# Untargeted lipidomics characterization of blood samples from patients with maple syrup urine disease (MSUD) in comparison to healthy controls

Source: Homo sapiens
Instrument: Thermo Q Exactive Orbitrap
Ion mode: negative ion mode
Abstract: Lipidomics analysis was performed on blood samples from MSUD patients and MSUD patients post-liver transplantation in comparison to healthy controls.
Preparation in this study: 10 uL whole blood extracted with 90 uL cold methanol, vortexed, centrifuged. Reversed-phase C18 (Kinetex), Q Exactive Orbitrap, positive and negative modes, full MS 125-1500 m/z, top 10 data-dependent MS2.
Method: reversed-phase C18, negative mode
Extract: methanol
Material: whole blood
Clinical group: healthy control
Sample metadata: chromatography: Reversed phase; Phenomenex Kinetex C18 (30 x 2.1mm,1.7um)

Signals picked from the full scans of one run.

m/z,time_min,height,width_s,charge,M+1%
1069.4142,1.60,3.5e4,4,-,-
1069.1631,1.60,3.5e4,3,-,-
409.2962,1.60,3.0e4,3,-,-
1446.7322,1.60,2.9e4,3,3,322
1221.7579,1.60,2.7e4,3,-,-
868.2355,1.60,2.3e4,2,-,-
950.1444,1.60,2.3e4,2,3,110
451.1704,1.60,2.0e4,4,-,-
950.0317,1.60,2.0e4,3,3,134
1239.9085,1.60,2.0e4,4,-,-
450.1770,1.60,1.7e4,3,-,-
417.3373,1.60,1.3e4,2,-,-
328.2365,1.60,1.3e4,19,-,-
271.1188,1.60,1.2e4,15,-,-
549.3799,1.60,9.3e3,4,-,-
139.0751,1.60,7.8e3,28,-,-
467.3378,1.60,7.4e3,5,-,-
247.0822,1.60,6.9e3,3,-,-
1085.2956,1.61,9.4e4,3,-,-
1240.3384,1.61,8.5e4,3,-,-
1240.7677,1.61,8.2e4,3,-,-
1446.8967,1.61,8.2e4,3,3,148
964.4848,1.61,5.9e4,2,-,-
1240.9106,1.61,5.5e4,2,-,-
867.9345,1.61,5.5e4,2,-,-
1221.9022,1.61,5.2e4,2,-,-
1084.9201,1.61,5.0e4,2,2,157
1069.2877,1.61,4.8e4,2,-,-
1222.4737,1.61,4.3e4,3,-,-
1085.6713,1.61,3.9e4,2,-,-
1425.7214,1.61,3.8e4,2,3,163
868.0351,1.61,3.7e4,2,-,-
366.2732,1.61,3.6e4,3,-,-
950.2567,1.61,3.5e4,2,-,-
964.3730,1.61,3.4e4,3,3,131
1222.0441,1.61,3.4e4,3,-,-
1222.6169,1.61,3.2e4,4,-,-
964.2615,1.61,2.2e4,3,3,209
257.2122,1.61,1.9e4,5,-,-
1425.5535,1.61,1.8e4,2,3,352
1084.7924,1.61,1.6e4,3,-,-
287.1139,1.61,9.8e3,3,-,-
175.0603,1.61,9.5e3,2,-,-
289.1294,1.61,8.2e3,8,-,-
228.1602,1.61,8.1e3,3,-,-
233.1029,1.61,8.0e3,7,-,-
1240.0523,1.61,4.4e4,3,1,78
867.8354,1.61,2.4e4,2,-,-
868.1366,1.61,1.6e4,2,-,-
187.0605,1.61,1.5e4,6,-,-
258.1791,1.61,9.9e3,32,-,-
287.2227,1.61,9.9e3,3,-,-
301.1294,1.61,8.3e3,19,-,-
261.1346,1.61,8.1e3,7,-,-
275.1504,1.61,8.1e3,5,-,-
281.1735,1.62,4.7e4,4,-,-
323.1687,1.62,3.2e4,13,-,-
1069.6629,1.62,1.7e4,3,-,-
329.1608,1.62,1.1e4,12,-,-
341.1818,1.62,1.0e4,2,-,-
245.1394,1.62,1.0e4,4,-,-
277.1445,1.62,9.3e3,8,-,-
189.0762,1.62,9.2e3,13,-,-
152.0342,1.62,7.6e3,3,-,-
623.1645,1.63,1.1e5,3,1,40
627.1606,1.63,4.9e4,3,1,37
351.2544,1.63,1.9e4,22,-,-
239.1651,1.63,1.0e4,14,-,-
161.0809,1.63,9.9e3,8,-,-
438.2942,1.63,8.9e3,7,-,-
283.1189,1.63,8.6e3,4,-,-
459.3116,1.63,6.7e3,6,-,-
270.1694,1.63,6.4e3,4,-,-
309.1743,1.64,1.8e5,4,1,17
203.0287,1.64,2.0e4,90,-,-
251.2015,1.64,1.9e4,4,-,-
1238.3340,1.64,1.2e4,3,-,-
331.1401,1.64,9.2e3,7,-,-
525.3797,1.64,8.3e3,2,-,-
203.0556,1.64,8.2e3,5,-,-
215.1647,1.65,2.2e4,4,-,-
255.2466,1.65,1.2e4,4,-,-
130.0397,1.65,7.6e3,3,-,-
162.8924,1.65,7.2e3,3,-,-
490.8919,1.66,1.1e4,4,-,-
226.1211,1.66,7.5e3,3,-,-
279.1636,1.67,5.5e4,4,-,-
319.2642,1.67,5.3e4,3,1,25
355.2856,1.67,7.5e3,4,-,-
313.0786,1.67,1.4e5,7,-,-
479.2837,1.67,5.5e4,3,1,31
297.0471,1.67,4.5e4,8,1,24
428.8736,1.67,2.6e4,8,-,-
314.0780,1.67,2.6e4,8,-,-
430.8707,1.67,2.3e4,7,-,-
315.0751,1.67,1.9e4,4,-,-
423.3120,1.67,7.5e3,3,-,-
367.2128,1.68,3.5e4,3,-,-
158.9879,1.68,9.5e3,14,-,-
432.8679,1.68,9.4e3,4,-,-
295.2278,1.69,1.4e5,5,1,20
568.2683,1.69,1.2e5,2,-,-
505.3538,1.69,4.6e4,3,1,39
345.2435,1.69,2.1e4,3,-,-
426.8766,1.69,1.6e4,16,-,-
202.9869,1.69,6.5e3,3,-,-
377.2698,1.70,4.0e4,3,-,-
509.3849,1.70,1.1e4,3,-,-
154.0498,1.70,1.0e4,12,-,-
478.2940,1.70,1.0e4,3,-,-
316.8901,1.70,9.7e3,6,-,-
245.1393,1.70,6.3e3,3,-,-
520.2680,1.70,8.9e4,2,1,26
595.2893,1.70,6.1e4,3,-,-
393.1719,1.70,5.4e4,5,1,25
162.0618,1.70,2.9e4,5,-,-
353.2697,1.70,2.2e4,10,-,-
396.1459,1.70,2.1e4,5,-,-
566.2503,1.70,1.8e4,2,-,-
409.1456,1.70,1.4e4,3,-,-
237.1857,1.70,1.2e4,3,-,-
301.1294,1.70,1.0e4,3,-,-
299.0442,1.70,9.5e3,4,-,-
195.9051,1.70,9.2e3,6,-,-
157.0971,1.70,8.8e3,6,-,-
195.1019,1.70,8.0e3,5,-,-
255.1600,1.70,7.2e3,4,-,-
353.2004,1.71,1.4e5,3,1,17
439.3431,1.71,2.8e4,5,-,-
197.0813,1.71,8.4e3,22,-,-
283.1915,1.71,7.4e3,7,-,-
514.6729,1.72,1.5e5,3,2,45
615.1700,1.72,1.4e5,12,-,-
1247.3418,1.72,1.0e5,8,1,84
673.1916,1.72,7.2e4,11,-,-
623.6691,1.72,2.1e4,6,-,-
267.1968,1.72,1.0e4,3,-,-
704.1937,1.72,9.3e3,5,-,-
453.1805,1.72,8.8e3,4,-,-
776.2694,1.72,8.6e3,5,-,-
361.0106,1.72,7.8e3,5,-,-
1230.3345,1.73,1.8e5,9,1,46
1289.3896,1.73,1.6e5,9,-,-
233.1543,1.73,1.3e5,5,1,17
1291.3949,1.73,6.4e4,7,1,33
672.2243,1.73,5.6e4,11,-,-
631.1836,1.73,3.6e4,9,-,-
341.2697,1.73,3.3e4,4,-,-
696.1654,1.73,3.2e4,13,1,67
710.1502,1.73,2.7e4,11,-,-
1307.3997,1.73,2.0e4,9,-,-
1245.3450,1.73,1.6e4,6,1,87
431.3174,1.73,1.5e4,3,-,-
292.2033,1.73,1.3e4,10,-,-
613.1748,1.73,1.2e4,11,-,-
214.1525,1.73,1.0e4,42,-,-
549.3796,1.73,9.1e3,2,-,-
481.3535,1.73,9.1e4,4,1,31
159.9380,1.73,3.5e4,45,-,-
202.0286,1.73,2.8e4,9,-,-
283.2282,1.73,2.4e4,21,-,-
696.2015,1.73,1.6e4,14,-,-
255.2466,1.73,1.3e4,5,-,-
736.1577,1.73,1.1e4,3,-,-
568.1791,1.73,9.2e3,3,-,-
570.1723,1.74,9.3e4,11,1,46
397.2265,1.74,8.5e4,4,1,18
616.1732,1.74,6.1e4,11,1,20
435.3115,1.74,4.9e4,8,1,38
569.2717,1.74,3.7e4,3,-,-
238.9124,1.74,3.3e4,24,-,-
654.1550,1.74,3.2e4,10,1,61
328.2321,1.74,1.7e4,2,-,-
462.3308,1.74,1.4e4,26,-,-
732.1320,1.74,1.4e4,6,-,-
329.2339,1.74,1.0e4,7,-,-
1229.3314,1.75,2.4e5,9,-,-
526.3150,1.75,2.2e5,3,1,25
672.1883,1.75,1.6e5,12,-,-
1290.3923,1.75,1.5e5,9,-,-
630.1777,1.75,1.0e5,10,-,-
158.9379,1.75,7.9e4,55,-,-
561.2506,1.75,3.3e4,2,-,-
660.1678,1.75,2.4e4,10,1,48
1287.3934,1.75,2.3e4,7,1,75
1250.3502,1.75,1.6e4,5,-,-
1308.4031,1.75,1.5e4,9,-,-
235.1700,1.75,1.5e4,3,-,-
1269.3213,1.75,9.3e3,4,-,-
383.2804,1.75,8.8e3,3,-,-
447.1342,1.75,8.3e3,9,-,-
595.2891,1.76,2.1e5,3,1,32
489.3586,1.76,1.5e5,4,1,33
463.1660,1.76,8.5e4,3,-,-
291.2000,1.76,7.0e4,13,-,-
441.2527,1.76,4.9e4,3,-,-
1227.3358,1.76,3.2e4,8,1,71
465.1622,1.76,2.7e4,3,-,-
673.2276,1.76,2.4e4,10,-,-
449.1502,1.76,2.1e4,2,-,-
650.1392,1.76,1.6e4,15,-,-
602.1622,1.76,1.4e4,15,-,-
593.1226,1.76,9.9e3,11,-,-
415.2702,1.76,9.8e3,7,-,-
224.0854,1.76,8.1e3,14,-,-
389.2702,1.77,6.7e4,8,1,36
457.3537,1.77,5.3e4,4,-,-
429.3332,1.77,4.3e4,3,1,18
485.2788,1.77,2.6e4,3,-,-
300.2624,1.77,2.2e4,5,-,-
712.1390,1.77,1.6e4,11,-,-
396.2519,1.77,1.3e4,5,-,-
570.2838,1.78,1.1e5,3,-,-
563.2179,1.78,3.6e4,2,-,-
551.3955,1.78,3.0e4,4,-,-
529.3050,1.78,1.8e4,4,-,-
711.1529,1.78,1.2e4,10,-,-
505.2125,1.79,2.1e4,5,-,-
289.1293,1.79,9.3e3,9,-,-
460.2448,1.80,3.6e4,4,-,-
255.2216,1.80,1.4e4,8,-,-
507.3690,1.81,6.3e4,8,1,30
337.1844,1.81,4.0e4,11,1,24
635.3807,1.81,3.2e4,2,-,-
323.1897,1.81,2.8e4,4,-,-
379.2851,1.81,2.6e4,5,-,-
993.4120,1.81,1.3e4,3,1,68
341.1090,1.81,8.4e3,13,-,-
345.2799,1.82,4.5e4,4,1,29
527.3950,1.82,2.6e4,2,-,-
546.2839,1.83,1.0e5,3,1,29
452.2782,1.83,7.6e4,3,-,-
421.2266,1.83,4.7e4,3,-,-
512.2992,1.83,2.7e4,2,-,-
496.2682,1.83,4.5e4,2,-,-
583.1868,1.83,4.0e4,2,-,-
531.2726,1.83,3.0e4,3,-,-
142.9236,1.83,2.2e4,32,-,-
608.3181,1.83,1.9e4,3,-,-
645.3047,1.83,1.6e4,2,-,-
201.0612,1.83,1.2e4,23,-,-
197.0812,1.83,1.1e4,5,-,-
285.1343,1.83,9.3e3,5,-,-
142.9429,1.83,8.1e3,6,-,-
507.2727,1.84,5.4e4,2,-,-
469.3534,1.84,3.3e4,3,-,-
174.9330,1.84,1.9e4,30,-,-
557.3327,1.84,1.9e4,9,-,-
502.2943,1.84,1.2e4,2,-,-
237.1857,1.84,1.2e4,10,-,-
182.0814,1.84,8.4e3,8,-,-
283.1915,1.84,8.2e3,2,-,-
160.9344,1.85,1.0e5,62,-,-
457.2360,1.85,8.1e4,4,1,26
307.1885,1.85,3.7e4,3,-,-
354.2473,1.85,1.8e4,3,-,-
143.9143,1.85,9.9e3,9,-,-
204.0257,1.85,9.4e3,20,-,-
321.2436,1.86,3.2e4,3,-,-
403.2855,1.86,2.1e4,4,-,-
608.3571,1.86,1.8e4,2,-,-
307.2645,1.86,1.6e4,37,-,-
415.2851,1.86,1.3e4,4,-,-
389.1801,1.86,1.1e4,4,-,-
165.1022,1.86,1.0e4,10,-,-
130.0577,1.86,9.9e3,55,-,-
331.1397,1.86,9.1e3,4,-,-
233.1027,1.86,7.2e3,3,-,-
433.2359,1.86,1.2e5,5,1,27
424.2470,1.86,4.0e4,2,-,-
305.2155,1.86,3.1e4,8,-,-
531.3691,1.86,1.6e4,9,-,-
316.8901,1.86,1.1e4,10,-,-
139.0863,1.86,7.6e3,5,-,-
498.2626,1.87,1.1e5,2,1,34
365.2696,1.87,8.8e4,3,1,23
147.7900,1.87,4.9e4,5,-,-
183.0117,1.87,4.3e4,5,-,-
611.0369,1.87,4.1e4,3,-,-
456.3330,1.87,3.2e4,4,-,-
367.2157,1.87,2.6e4,3,-,-
200.8581,1.87,2.1e4,9,-,-
299.2227,1.87,1.5e4,19,-,-
467.1955,1.87,1.3e4,3,-,-
297.1347,1.87,1.0e4,7,-,-
135.8934,1.87,9.3e3,17,-,-
154.0610,1.87,9.2e3,3,-,-
474.2625,1.88,8.6e4,4,1,27
441.3585,1.88,8.1e4,3,1,27
407.1873,1.88,7.4e4,5,1,22
621.3047,1.88,6.7e4,2,1,27
342.2646,1.88,2.1e4,3,-,-
161.9344,1.88,1.6e4,32,-,-
333.2800,1.88,1.4e4,3,-,-
195.9050,1.88,9.9e3,8,-,-
146.8739,1.88,9.3e3,2,-,-
201.0203,1.88,8.5e3,3,-,-
267.1965,1.88,8.1e3,8,-,-
170.1176,1.88,7.5e3,3,-,-
213.1854,1.88,1.9e5,48,1,16
250.1446,1.88,1.1e5,3,1,16
313.2385,1.88,6.5e4,3,1,21
537.4162,1.88,4.4e4,3,1,49
410.1617,1.88,3.1e4,5,-,-
347.2592,1.88,2.7e4,3,-,-
411.3116,1.88,1.8e4,8,-,-
355.2854,1.88,1.5e4,11,-,-
423.1617,1.88,1.3e4,4,-,-
401.3020,1.88,1.1e4,5,-,-
153.0657,1.88,1.0e4,6,-,-
158.9878,1.88,8.7e3,5,-,-
297.2798,1.88,7.8e3,6,-,-
483.3691,1.89,1.2e5,5,1,28
571.2888,1.89,8.5e4,3,1,29
496.2682,1.89,6.6e4,3,1,30
439.2635,1.89,3.7e4,2,-,-
160.9727,1.89,1.1e4,20,-,-
146.9648,1.90,4.8e4,62,-,-
519.3691,1.90,1.5e4,6,-,-
411.2417,1.90,1.5e4,4,-,-
316.9788,1.90,8.9e3,5,-,-
437.3272,1.91,1.1e5,8,1,27
462.2605,1.91,1.5e4,3,-,-
348.9986,1.91,8.0e3,3,-,-
275.2017,1.92,1.8e5,3,1,20
478.2937,1.92,7.6e4,3,1,30
538.3149,1.92,3.6e4,3,-,-
634.3338,1.92,3.0e4,3,-,-
312.2545,1.92,2.4e4,2,-,-
521.3849,1.92,1.6e4,4,-,-
221.1542,1.92,1.4e4,3,-,-
162.9300,1.92,7.6e3,6,-,-
489.3586,1.93,1.4e5,3,1,29
362.2372,1.93,3.2e4,2,-,-
392.2574,1.93,2.6e4,8,-,-
415.2701,1.93,1.5e4,6,-,-
181.0973,1.93,9.7e3,4,-,-
572.2994,1.94,1.6e5,3,1,32
515.6805,1.94,3.0e4,3,-,-
249.1491,1.94,1.9e4,3,-,-
128.0339,1.94,9.0e3,9,-,-
412.2857,1.95,1.1e5,3,-,-
403.1949,1.95,3.7e4,6,-,-
414.2942,1.95,2.2e4,6,-,-
666.0598,1.95,1.4e4,4,-,-
332.1740,1.95,1.2e4,5,-,-
459.2518,1.95,1.2e4,3,-,-
154.0498,1.95,9.4e3,6,-,-
597.3046,1.96,1.6e5,2,1,29
450.2626,1.96,1.2e5,3,1,26
751.4339,1.96,3.7e4,2,-,-
468.2733,1.96,3.3e4,2,-,-
625.0531,1.96,2.8e4,2,-,-
617.0621,1.96,2.2e4,2,-,-
453.3589,1.96,2.1e4,3,-,-
339.2537,1.96,1.4e4,5,-,-
285.1344,1.96,1.3e4,4,-,-
245.1393,1.96,1.2e4,5,-,-
520.3490,1.96,1.1e4,2,-,-
139.0751,1.96,9.6e3,11,-,-
337.2055,1.97,1.3e5,4,1,14
565.3344,1.97,4.9e4,2,-,-
422.3277,1.97,4.8e4,3,1,30
373.2747,1.97,3.2e4,4,-,-
438.3587,1.97,3.1e4,2,-,-
483.2735,1.97,3.0e4,2,-,-
506.3477,1.97,2.8e4,3,-,-
281.2404,1.97,2.6e4,15,-,-
486.3882,1.97,1.6e4,2,-,-
810.5291,1.97,1.6e4,30,-,-
270.2520,1.97,1.4e4,85,-,-
143.9143,1.98,1.2e4,3,-,-
136.0754,1.98,9.6e3,21,-,-
243.1963,1.98,9.5e3,6,-,-
409.2360,1.98,2.3e5,3,1,23
307.1947,1.98,7.2e4,4,-,-
612.3307,1.98,2.4e4,4,-,-
517.3897,1.99,1.9e5,4,1,40
552.3097,1.99,3.4e4,2,-,-
449.3272,1.99,3.3e4,13,-,-
487.3426,1.99,2.5e4,16,-,-
202.0286,1.99,2.4e4,15,-,-
708.3494,1.99,2.0e4,3,-,-
483.3690,2.00,8.3e4,4,-,-
466.2935,2.00,3.5e4,2,-,-
285.2436,2.00,3.1e4,5,-,-
623.0362,2.00,2.7e4,2,-,-
429.2039,2.00,2.6e4,2,-,-
526.3155,2.00,1.8e4,2,-,-
588.3303,2.01,1.7e5,3,1,32
535.4001,2.01,1.3e5,10,1,51
684.3497,2.01,1.3e5,3,1,36
381.2315,2.01,1.1e5,3,1,18
415.2633,2.01,9.8e4,2,-,-
429.2857,2.01,6.6e4,8,1,24
136.0575,2.01,5.2e4,4,-,-
388.2526,2.01,4.7e4,2,-,-
613.0328,2.01,4.4e4,2,-,-
604.3263,2.01,3.8e4,4,-,-
323.2590,2.01,2.9e4,2,-,-
